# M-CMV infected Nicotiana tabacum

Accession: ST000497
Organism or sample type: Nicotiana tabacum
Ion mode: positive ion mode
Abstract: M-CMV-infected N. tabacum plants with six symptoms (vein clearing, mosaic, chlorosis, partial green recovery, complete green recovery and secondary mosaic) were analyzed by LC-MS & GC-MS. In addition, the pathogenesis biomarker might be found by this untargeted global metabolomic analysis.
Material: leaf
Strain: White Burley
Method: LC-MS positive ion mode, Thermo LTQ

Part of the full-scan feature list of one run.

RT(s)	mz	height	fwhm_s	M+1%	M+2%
183	405.5	6.9e4	2	-	-
183	517.7	4.0e4	7	-	-
183	605.8	3.6e4	3	58	28
183	511.1	3.0e4	4	33	-
183	330.2	1.9e4	2	-	-
183	564.7	1.9e4	3	-	-
183	233.5	1.4e4	7	-	-
183	577.0	1.4e4	9	-	-
183	209.2	5.0e4	2	-	-
183	190.1	2.1e4	10	-	-
183	511.7	2.0e4	12	-	-
183	798.7	1.7e4	1	-	-
183	442.1	1.7e4	3	-	-
183	571.6	1.4e4	5	-	-
184	518.5	2.0e4	9	-	-
184	375.3	5.8e4	2	24	-
184	443.4	3.4e4	3	46	-
184	533.9	2.2e4	5	-	-
184	563.4	1.8e4	6	-	-
185	145.1	2.4e4	9	-	-
185	809.7	1.8e4	4	51	-
185	353.0	1.8e4	1	-	-
185	572.3	1.7e4	6	-	-
185	307.3	1.4e4	4	-	-
185	337.2	1.4e4	6	-	-
185	496.5	3.8e4	3	-	-
185	497.6	3.1e4	2	-	-
185	666.8	2.2e4	2	-	-
185	452.1	1.6e4	5	-	-
185	567.3	1.5e4	5	-	-
185	485.7	1.5e4	5	-	-
186	295.5	4.3e4	7	-	-
186	584.1	2.8e4	8	49	-
186	579.6	1.4e4	7	-	-
186	462.3	1.4e4	9	-	-
186	841.8	1.4e4	4	64	-
186	736.4	4.8e4	3	-	-
186	406.3	1.5e4	7	-	-
186	592.5	1.4e4	4	-	-
187	182.1	7.3e4	2	-	-
187	736.0	3.3e4	4	-	-
187	478.2	2.6e4	5	-	-
187	566.2	1.7e4	5	-	-
187	578.6	1.7e4	6	-	-
187	768.2	1.5e4	4	-	-
187	479.1	1.5e4	2	-	-
187	339.3	1.4e4	2	-	-
187	436.4	1.4e4	2	-	-
187	469.1	1.4e4	4	-	-
187	266.1	6.3e4	2	-	-
187	432.3	5.1e4	2	-	-
187	290.3	1.5e4	6	-	-
187	440.4	1.5e4	5	-	-
188	235.0	3.4e4	3	-	-
188	579.3	1.7e4	8	-	-
188	423.1	4.6e4	2	29	-
188	568.0	3.9e4	6	-	-
188	418.1	3.2e4	2	-	-
188	347.4	2.6e4	3	-	-
188	596.4	2.1e4	4	61	-
188	158.1	1.5e4	13	-	-
188	117.0	1.4e4	14	-	-
188	91.0	7.1e4	39	-	-
188	346.3	4.2e4	2	-	-
188	80.2	1.8e4	3	-	-
188	177.2	1.5e4	9	-	-
189	503.2	6.6e4	4	-	-
189	268.2	2.3e4	2	-	-
189	257.3	1.6e4	4	-	-
189	535.5	1.5e4	4	-	-
189	267.2	1.4e4	6	-	-
189	495.0	4.4e4	8	-	-
189	390.2	1.9e4	2	-	-
190	559.3	7.0e4	3	38	21
190	536.5	4.0e4	1	-	-
190	340.3	2.7e4	2	28	-
190	356.1	2.0e4	2	35	-
190	445.3	1.9e4	3	-	-
190	345.3	1.7e4	3	-	-
190	335.3	1.6e4	2	-	-
190	437.4	6.1e4	2	36	-
190	495.8	2.9e4	3	-	-
190	295.2	2.7e4	2	-	-
190	143.1	1.8e4	13	-	-
190	493.7	1.8e4	4	-	-
190	542.5	1.5e4	2	-	-
190	584.7	1.4e4	5	-	-
191	209.4	3.9e4	3	-	-
191	452.5	2.1e4	5	-	-
191	487.1	6.2e4	9	-	-
191	400.3	5.8e4	2	-	-
191	436.8	5.5e4	3	-	-
191	215.0	3.4e4	2	-	-
191	584.2	2.9e4	4	-	-
191	405.4	2.6e4	2	-	-
191	469.2	1.9e4	2	-	-
191	492.9	1.9e4	6	-	-
191	323.3	1.5e4	4	-	-
191	366.3	1.5e4	4	-	-
191	253.1	1.4e4	2	-	-
191	582.1	1.4e4	6	-	-
191	401.4	3.2e4	2	36	-
191	600.4	2.5e4	5	32	-
191	583.9	2.3e4	2	-	-
191	566.2	1.8e4	3	-	-
191	324.2	1.6e4	10	-	-
191	478.7	1.6e4	2	-	-
192	260.2	1.8e4	2	-	-
192	494.3	1.7e4	5	-	-
192	453.4	1.6e4	4	-	-
192	710.4	1.6e4	3	67	-
192	685.3	1.4e4	4	-	-
193	448.6	7.5e4	2	-	-
193	855.7	3.5e4	5	46	-
193	510.9	2.4e4	8	-	-
193	379.2	2.3e4	4	-	-
193	262.1	1.6e4	6	-	-
193	139.1	6.8e4	2	-	-
193	447.7	3.1e4	2	-	-
193	538.1	2.9e4	3	-	-
193	726.5	2.0e4	2	-	-
193	887.8	1.8e4	4	67	-
193	476.9	1.6e4	5	-	-
193	472.7	1.5e4	4	-	-
193	82.3	1.4e4	2	-	-
194	540.2	4.9e4	2	-	-
194	303.5	2.8e4	4	-	-
194	298.2	2.5e4	2	-	-
194	156.1	2.3e4	3	-	-
194	348.2	2.3e4	6	-	-
194	335.3	1.8e4	3	-	-
194	470.5	1.5e4	3	-	-
194	299.2	1.4e4	2	-	-
194	700.3	3.3e4	2	35	-
194	138.1	2.2e4	5	-	-
194	439.3	2.1e4	6	-	-
194	872.0	1.8e4	2	-	-
194	545.4	1.7e4	2	-	-
194	484.2	1.6e4	5	-	-
194	999.7	3.2e4	2	-	-
194	359.3	1.7e4	3	-	-
194	577.4	1.6e4	8	-	-
195	214.1	4.1e4	2	-	-
195	577.9	3.8e4	3	49	-
195	511.6	2.9e4	5	-	-
195	517.4	2.3e4	6	-	-
195	346.3	1.9e4	3	-	-
195	552.3	1.9e4	3	-	-
195	453.4	1.5e4	2	-	-
195	440.4	1.4e4	4	-	-
195	468.2	1.4e4	5	-	-
195	509.0	4.1e4	4	-	-
195	347.4	3.7e4	2	-	-
195	435.2	1.8e4	2	-	-
195	498.5	1.8e4	5	-	-
195	497.3	1.6e4	2	-	-
195	499.4	1.5e4	4	-	-
195	502.3	1.5e4	2	-	-
195	472.3	1.5e4	5	-	-
195	368.3	1.5e4	3	-	-
195	488.9	1.4e4	2	-	-
195	461.0	1.4e4	5	-	-
196	492.2	3.5e4	2	-	-
196	231.2	2.5e4	3	-	-
196	489.6	1.9e4	3	-	-
196	512.7	1.8e4	6	48	-
196	252.1	1.7e4	2	-	-
196	520.5	4.1e4	3	-	-
196	524.6	3.6e4	5	48	-
196	491.4	2.2e4	4	-	-
196	480.1	1.9e4	7	-	-
196	452.0	1.9e4	4	-	-
196	493.6	1.6e4	3	-	-
196	475.5	1.5e4	5	-	-
196	172.2	6.7e4	4	-	-
196	685.7	4.8e4	2	35	-
196	500.3	4.0e4	3	51	-
196	521.4	2.9e4	2	40	-
196	226.2	2.6e4	5	-	-
196	133.0	2.0e4	35	-	-
196	269.1	1.9e4	4	-	-
196	297.4	1.8e4	2	-	-
196	567.5	1.6e4	2	59	-
196	526.4	1.5e4	9	-	-
196	684.0	1.4e4	2	-	-
197	295.4	4.9e4	4	-	-
197	540.3	4.6e4	3	38	17
197	500.0	3.8e4	5	-	-
197	194.1	3.0e4	7	-	-
197	539.5	1.7e4	3	-	-
197	495.8	1.6e4	4	-	-
197	476.0	1.5e4	6	-	-
197	268.1	4.8e4	3	-	-
197	404.1	4.5e4	2	-	-
197	240.1	4.3e4	3	-	-
197	219.0	4.2e4	3	-	-
197	296.3	4.0e4	2	-	-
197	257.0	2.5e4	3	-	-
197	423.3	2.5e4	6	-	-
197	273.2	1.7e4	4	-	-
197	250.2	1.7e4	5	-	-
197	324.3	1.6e4	3	-	-
198	487.0	7.3e4	5	-	-
198	159.1	6.9e4	3	-	-
198	516.4	3.3e4	6	-	-
198	458.1	2.6e4	4	-	-
198	481.2	2.1e4	3	-	-
198	499.0	1.9e4	3	-	-
198	267.4	1.7e4	2	-	-
198	586.6	1.7e4	3	-	-
198	341.1	1.6e4	3	-	-
198	418.3	1.4e4	3	-	-
198	515.8	3.0e4	3	-	-
198	644.4	2.4e4	3	-	-
198	481.5	2.3e4	2	-	-
198	519.1	1.8e4	5	-	-
198	482.3	1.7e4	5	-	-
199	503.1	5.3e4	4	30	22
199	485.2	2.3e4	9	-	-
199	316.2	2.1e4	3	-	-
199	515.4	2.0e4	6	-	-
199	309.3	1.5e4	19	-	-
199	374.2	7.1e4	2	19	-
199	241.9	5.3e4	2	28	-
199	462.5	2.6e4	3	-	-
199	247.1	2.5e4	2	-	-
199	379.3	2.2e4	3	-	-
199	463.5	2.0e4	2	-	-
199	523.8	1.8e4	5	-	-
200	406.3	1.5e4	3	-	-
200	86.3	2.6e4	10	-	-
200	493.7	1.8e4	5	-	-
200	555.4	1.7e4	7	-	-
200	496.2	1.5e4	2	-	-
201	307.2	5.9e4	2	31	-
201	364.3	4.3e4	2	36	-
201	710.5	2.3e4	3	44	-
201	527.5	1.4e4	8	-	-
201	726.3	3.3e4	2	-	-
201	119.0	2.4e4	21	-	-
201	312.3	2.3e4	2	-	-
201	315.3	2.0e4	2	-	-
201	254.2	2.0e4	3	-	-
201	493.3	1.5e4	4	-	-
202	296.0	3.1e4	16	-	-
202	642.2	1.9e4	3	-	-
202	521.2	1.8e4	2	-	-
202	415.4	1.4e4	5	-	-
203	564.5	5.8e4	2	36	-
203	268.1	2.3e4	5	-	-
203	129.0	2.1e4	17	-	-
203	470.3	1.8e4	2	-	-
203	477.5	1.4e4	4	-	-
203	855.7	1.4e4	4	-	-
203	147.1	2.6e4	23	-	-
203	229.1	2.6e4	2	-	-
203	507.9	1.4e4	3	-	-
204	853.7	3.7e4	4	39	-
204	435.6	3.2e4	4	-	-
204	429.4	3.2e4	2	-	-
204	428.2	2.9e4	4	-	-
204	451.5	2.1e4	6	-	-
204	430.3	2.0e4	5	-	-
204	411.4	1.5e4	3	-	-
204	407.3	1.5e4	6	-	-
204	427.4	2.7e4	5	-	-
204	507.0	2.6e4	3	-	-
204	329.3	2.2e4	3	-	-
204	523.6	1.9e4	6	-	-
204	458.3	1.9e4	4	-	-
204	544.4	1.8e4	4	-	-
204	431.3	1.8e4	3	-	-
204	885.7	1.8e4	3	68	-
204	518.2	1.7e4	3	-	-
204	567.9	1.6e4	4	-	-
204	525.6	1.5e4	4	-	-
204	325.3	1.4e4	4	-	-
205	538.2	5.9e4	2	47	23
205	443.5	4.9e4	5	47	-
205	685.7	4.8e4	2	44	-
205	536.0	3.6e4	3	48	-
205	543.4	2.7e4	2	-	-
205	519.1	2.4e4	4	-	-
205	551.5	2.4e4	2	-	-
205	426.4	2.1e4	5	-	-
205	434.3	1.8e4	3	-	-
205	463.3	1.5e4	4	-	-
205	333.3	1.4e4	2	-	-
205	552.4	1.4e4	3	57	-
205	551.9	2.8e4	3	-	-
205	115.1	2.4e4	21	-	-
205	246.1	2.1e4	3	-	-
205	442.3	1.8e4	4	-	-
205	462.1	1.6e4	5	-	-
205	573.4	1.6e4	5	-	-
205	535.4	1.4e4	5	-	-
205	454.4	1.4e4	6	-	-
206	869.7	5.9e4	2	48	16
206	344.4	5.1e4	4	-	-
206	718.0	3.8e4	2	-	-
206	435.3	2.9e4	4	-	-
206	132.0	2.7e4	23	-	-
206	384.2	1.5e4	6	-	-
206	410.4	1.4e4	5	-	-
206	454.9	1.4e4	6	-	-
206	303.3	5.1e4	3	-	-
206	287.0	3.3e4	21	-	-
206	270.2	3.3e4	5	-	-
206	459.5	1.7e4	6	-	-
206	223.1	1.6e4	17	-	-
207	688.0	1.8e4	5	-	-
207	284.2	1.6e4	6	-	-
207	173.1	6.1e4	2	-	-
207	301.2	5.8e4	4	-	-
207	442.9	3.7e4	6	-	-
207	174.1	2.3e4	14	-	-
207	224.1	2.5e4	6	-	-
207	233.4	2.2e4	6	-	-
207	537.4	1.6e4	3	-	-
207	382.4	1.4e4	6	-	-
208	313.3	5.1e4	2	-	-
208	608.5	3.7e4	2	41	-
208	508.3	2.4e4	3	44	-
209	455.5	1.5e4	6	-	-
209	379.2	4.2e4	3	36	-
209	378.2	4.0e4	2	-	-
209	383.4	2.1e4	3	-	-
209	144.1	1.6e4	13	-	-
209	377.5	1.6e4	4	-	-
209	289.2	1.4e4	6	-	-
210	482.2	4.1e4	2	33	24
210	487.4	2.9e4	2	44	-
210	176.1	2.5e4	8	-	-
210	328.3	1.8e4	4	-	-
210	538.0	6.9e4	2	27	-
210	232.1	4.7e4	3	-	-
210	407.3	2.7e4	3	-	-
210	208.1	2.6e4	6	-	-
210	272.2	2.3e4	3	-	-
210	347.4	2.1e4	4	-	-
210	127.1	1.7e4	36	-	-
210	342.2	1.5e4	2	-	-
210	292.2	3.0e4	2	-	-
210	450.4	1.7e4	3	-	-
211	326.1	7.5e4	2	29	-
211	286.4	2.7e4	3	-	-
211	354.2	1.5e4	3	-	-
212	305.2	6.3e4	3	-	-
212	321.4	3.2e4	2	-	-
212	213.1	2.5e4	10	-	-
212	306.2	7.3e4	3	23	-
212	92.2	3.6e4	8	-	-
212	104.0	2.8e4	33	-	-
212	350.2	2.5e4	3	-	-
212	311.3	2.3e4	3	-	-
212	130.1	2.2e4	21	-	-
212	322.1	1.9e4	2	-	-
212	441.2	1.5e4	4	-	-
213	569.7	5.6e4	2	-	-
213	105.2	5.1e4	3	-	-
213	86.4	4.1e4	8	-	-
213	394.3	3.2e4	2	-	-
213	851.6	3.0e4	3	43	-
213	85.0	2.9e4	22	-	-
213	114.1	1.9e4	22	-	-
213	426.3	1.9e4	2	-	-
213	395.3	1.7e4	3	-	-
213	82.3	1.7e4	4	-	-
213	466.1	1.6e4	3	-	-
213	437.3	1.6e4	8	-	-
213	471.3	1.5e4	7	-	-
213	438.3	1.5e4	2	-	-
213	463.6	1.5e4	3	-	-
213	310.3	1.4e4	9	-	-
213	108.0	1.4e4	7	-	-
213	474.2	1.4e4	6	-	-
213	573.7	1.4e4	6	-	-
213	468.2	2.9e4	5	-	-
213	453.4	2.8e4	2	-	-
213	652.4	2.5e4	2	-	-
213	777.0	2.2e4	2	-	-
213	157.1	2.1e4	22	-	-
213	387.5	1.9e4	5	-	-
213	447.4	1.8e4	9	-	-
213	779.4	1.6e4	3	69	-
213	335.3	5.7e4	2	19	-
213	485.3	3.1e4	3	42	-
213	480.1	3.0e4	2	-	-
213	668.9	2.1e4	2	-	-
213	442.3	2.0e4	6	-	-
213	207.2	2.0e4	15	-	-
213	435.1	1.9e4	5	-	-
213	245.2	1.6e4	6	-	-
214	518.1	5.6e4	3	38	-
214	94.2	4.2e4	23	-	-
214	883.7	1.7e4	4	79	-
214	570.6	1.4e4	4	-	-
214	315.2	6.8e4	4	-	-
214	839.3	4.5e4	2	32	-
214	161.0	4.1e4	35	-	-
